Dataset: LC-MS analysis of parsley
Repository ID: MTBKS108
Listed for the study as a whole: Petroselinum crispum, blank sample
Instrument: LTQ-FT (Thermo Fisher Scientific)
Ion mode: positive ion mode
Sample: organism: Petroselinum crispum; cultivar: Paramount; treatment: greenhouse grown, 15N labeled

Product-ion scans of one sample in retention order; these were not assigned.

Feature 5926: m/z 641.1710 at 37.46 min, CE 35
# major (over 15%)
481.2842
# minor (up to 15%)
480.1207	318.0590	624.5460	523.4734	582.2210	463.1750

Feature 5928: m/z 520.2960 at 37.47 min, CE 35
# major (over 15%)
341.1628

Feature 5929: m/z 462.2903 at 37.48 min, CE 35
# major (over 15%)
445.1790

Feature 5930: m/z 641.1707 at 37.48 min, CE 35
# major (over 15%)
481.3132
# minor (up to 15%)
480.1182	624.2084	479.0963	501.9957	318.1544	437.3475	606.1522

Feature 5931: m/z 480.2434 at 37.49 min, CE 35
# major (over 15%)
463.1775	319.1334	361.0945	403.1196	349.2632	445.3022	294.9713	433.1513
# minor (up to 15%)
399.8188	181.1292	351.2901	310.9864	437.2002	283.1710	295.8613	423.0720	409.3629	333.1329	421.9919	427.3698	391.2450	301.0738

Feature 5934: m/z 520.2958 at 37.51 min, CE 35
# major (over 15%)
341.1259

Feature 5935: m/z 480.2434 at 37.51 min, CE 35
# major (over 15%)
318.1786	398.9982	295.1125	317.1193	444.4501	426.9475	282.8629
# minor (up to 15%)
258.7527	319.1884	462.1516	145.1902	422.1429	445.1897	264.9623	268.9678	361.2967	414.4315	151.0096	453.8013	425.8266	350.9673	301.0029

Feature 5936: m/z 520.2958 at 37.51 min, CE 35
# major (over 15%)
342.1603	341.1329

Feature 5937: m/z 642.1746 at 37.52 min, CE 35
# major (over 15%)
480.0673	481.3179	479.1101	318.2433	317.1445
# minor (up to 15%)
462.2563	624.5392	478.3818	463.2875

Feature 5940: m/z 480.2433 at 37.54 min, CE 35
# major (over 15%)
318.2314	294.7898	399.1141	317.1135	427.1730	258.8444	268.8804	368.7692	421.9769	319.3087	462.8546
# minor (up to 15%)
445.0619	312.3849	444.4304	462.0220	313.0743	173.1959	394.6599	406.2990	372.4155	349.9719	314.0813

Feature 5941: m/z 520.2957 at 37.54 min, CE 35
# major (over 15%)
342.1382	341.1285
# minor (up to 15%)
177.0159

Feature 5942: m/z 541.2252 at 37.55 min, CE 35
# major (over 15%)
379.1768	523.0386
# minor (up to 15%)
499.2581	481.1367	351.0348	405.1632	345.1254	423.3070	475.3980	505.0662	343.3073	427.0351	390.9132	333.1455	479.3385	495.4218	451.4695	378.0892	525.8168	421.3704	422.4182	396.0142

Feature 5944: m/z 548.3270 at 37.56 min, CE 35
# major (over 15%)
341.1340
# minor (up to 15%)
253.1410	177.0310	297.2011

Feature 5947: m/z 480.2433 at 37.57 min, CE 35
# major (over 15%)
318.1847	317.2375	294.9230	427.0215	462.0964	422.0641	398.9344	282.8270	444.3809
# minor (up to 15%)
319.2234	166.8376	374.4024	455.9112	175.1633	356.8470	463.1201	320.8860	311.7549	424.9676	443.4428	368.3412	179.8976

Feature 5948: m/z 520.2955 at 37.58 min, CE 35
# major (over 15%)
342.1287	341.1246

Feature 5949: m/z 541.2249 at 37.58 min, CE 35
# major (over 15%)
379.2250	523.1902
# minor (up to 15%)
345.2894	423.3139	505.1924	499.1879	493.2812	405.2817	451.2992	421.1758	458.7133	411.1511	361.3125	380.3815	378.1734	463.4278	342.2580	524.3810	385.6532	481.2432	445.0302	465.1028

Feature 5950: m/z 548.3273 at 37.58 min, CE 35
# major (over 15%)
341.1178
# minor (up to 15%)
177.0658	253.1624

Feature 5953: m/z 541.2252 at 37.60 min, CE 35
# major (over 15%)
379.1838	523.3184	423.2071
# minor (up to 15%)
499.1287	481.3044	505.0602	507.3439	421.2654	333.1989	451.3203	335.2599	479.2848	403.1562	261.1087	514.1642	269.0229	409.0425	399.0750	452.2777	351.0574	361.1540	517.9134

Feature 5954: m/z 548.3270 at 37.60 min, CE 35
# major (over 15%)
341.1041
# minor (up to 15%)
177.1142	253.2233

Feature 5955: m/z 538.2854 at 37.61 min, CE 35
# major (over 15%)
377.3690	479.2606	520.0764	520.8809	528.7044	374.1856	341.7813	502.4330	426.0645	376.3122	495.2469	493.8889	407.3019	183.0696	419.0818	418.4256
# minor (up to 15%)
318.9601	484.3681	283.2685	290.1367	340.0200	289.0575

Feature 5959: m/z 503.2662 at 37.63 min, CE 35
# major (over 15%)
485.2697
# minor (up to 15%)
371.2039	341.2872	335.0947	397.0352	459.4714	462.7867	307.0489	415.3593	321.1904	303.1358	355.2828	467.2525	309.3387	494.6760	471.3263	442.9656	317.2538	485.9904	293.0182	320.2463	272.0179

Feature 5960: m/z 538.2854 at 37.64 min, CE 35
# major (over 15%)
377.1175	479.2735	520.2463	419.4084	375.6784	449.3236	521.5134	332.0720	359.1459	290.1093	463.6635	473.3801
# minor (up to 15%)
313.0638	412.9298	339.0322	344.2468	510.9305	494.2291	247.1589	508.2670	423.4177	483.6533

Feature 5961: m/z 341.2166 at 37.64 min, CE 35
# major (over 15%)
146.9461	132.9576	102.9358	177.0313	253.0350	297.1811
# minor (up to 15%)
221.1420	323.0611	191.0010	265.0027	235.1179	209.1825	322.3740	309.1878

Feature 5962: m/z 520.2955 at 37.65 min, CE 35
# major (over 15%)
343.2653	342.3282	341.2256

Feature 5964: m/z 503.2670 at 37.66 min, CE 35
# major (over 15%)
485.2947	467.4308
# minor (up to 15%)
371.3078	323.2084	443.3319	457.4867	494.5938	422.3041	363.2992	435.3735	341.1935	321.3639	441.2743	259.0128	444.2370	474.2365	470.9759	486.5500	317.0755	190.9903	219.2581	383.4330

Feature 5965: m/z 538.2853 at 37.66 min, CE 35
# major (over 15%)
479.3254	377.2939	520.3149	362.3029	449.2620	419.2207	481.0453	338.7857	376.4142	415.8119	482.4433	343.9344	228.8899	495.3247	244.2912	301.1435
# minor (up to 15%)
418.3333	309.9440	450.4756	266.9196	399.0078	358.0515

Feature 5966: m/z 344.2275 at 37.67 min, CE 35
# major (over 15%)
327.1345
# minor (up to 15%)
164.9277	147.0427	163.1014

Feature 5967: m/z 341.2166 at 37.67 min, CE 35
# major (over 15%)
146.9780	132.9864	102.9918	176.9796	253.1388	297.0986	221.0403
# minor (up to 15%)
190.7699	323.0709	234.9509	265.0665	322.3670	209.1769	234.2693	309.1591

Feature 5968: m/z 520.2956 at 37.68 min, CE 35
# major (over 15%)
343.1583	342.3354	341.1465

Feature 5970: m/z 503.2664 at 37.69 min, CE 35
# major (over 15%)
485.4369	467.3941	457.3036	370.9601
# minor (up to 15%)
295.3152	268.9719	263.2551	421.2096	341.3412	415.3915	209.2348	494.3306	353.2905	191.0887	351.1836	335.2328	450.2576	305.2664	211.2261	354.3928	459.1519	372.3756
